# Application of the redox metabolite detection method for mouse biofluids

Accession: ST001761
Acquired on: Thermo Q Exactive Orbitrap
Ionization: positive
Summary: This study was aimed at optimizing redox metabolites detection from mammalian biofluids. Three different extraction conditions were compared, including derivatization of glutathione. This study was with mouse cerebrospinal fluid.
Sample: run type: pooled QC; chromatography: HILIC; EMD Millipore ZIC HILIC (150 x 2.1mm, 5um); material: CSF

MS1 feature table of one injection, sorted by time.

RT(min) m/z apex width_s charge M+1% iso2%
4.99 317.097 5.5e4 23 - - -
4.99 456.917 3.8e4 101 - - -
4.99 74.098 2.5e4 12 - - -
4.99 202.090 2.1e4 14 - - -
4.99 140.080 1.9e4 11 - - -
4.99 417.376 1.8e4 11 - - -
5.01 188.129 2.6e4 12 - - -
5.01 760.217 2.2e4 15 - - -
5.01 300.201 2.1e4 14 - - -
5.01 212.149 2.0e4 17 - - -
5.06 98.984 4.5e4 103 - - -
5.09 118.068 3.4e4 128 - - -
5.09 580.322 2.9e4 63 - - -
5.09 329.159 2.1e4 77 - - -
5.09 74.060 1.9e4 47 - - -
5.11 280.162 3.1e4 205 - - -
5.11 238.180 1.9e4 18 - - -
5.11 326.146 1.8e4 21 - - -
5.11 249.206 1.7e4 39 - - -
5.14 229.199 2.4e4 72 - - -
5.14 346.310 2.0e4 18 - - -
5.14 410.186 1.7e4 14 - - -
5.14 140.107 1.7e4 15 - - -
5.14 213.185 1.6e4 14 - - -
5.17 435.300 4.6e4 73 - - -
5.17 231.097 4.4e4 17 - - -
5.17 278.268 3.7e4 91 - - -
5.17 168.138 2.7e4 119 - - -
5.17 138.091 2.7e4 127 - - -
5.17 370.431 2.6e4 9 - - -
5.17 172.141 2.6e4 151 - - -
5.17 169.086 2.3e4 59 - - -
5.17 116.016 2.2e4 50 - - -
5.17 180.102 2.2e4 56 - - -
5.17 859.896 2.2e4 11 - - -
5.17 189.073 2.2e4 11 - - -
5.17 99.055 2.1e4 8 - - -
5.17 411.178 2.1e4 15 - - -
5.17 191.128 2.0e4 53 - - -
5.17 159.065 2.0e4 18 - - -
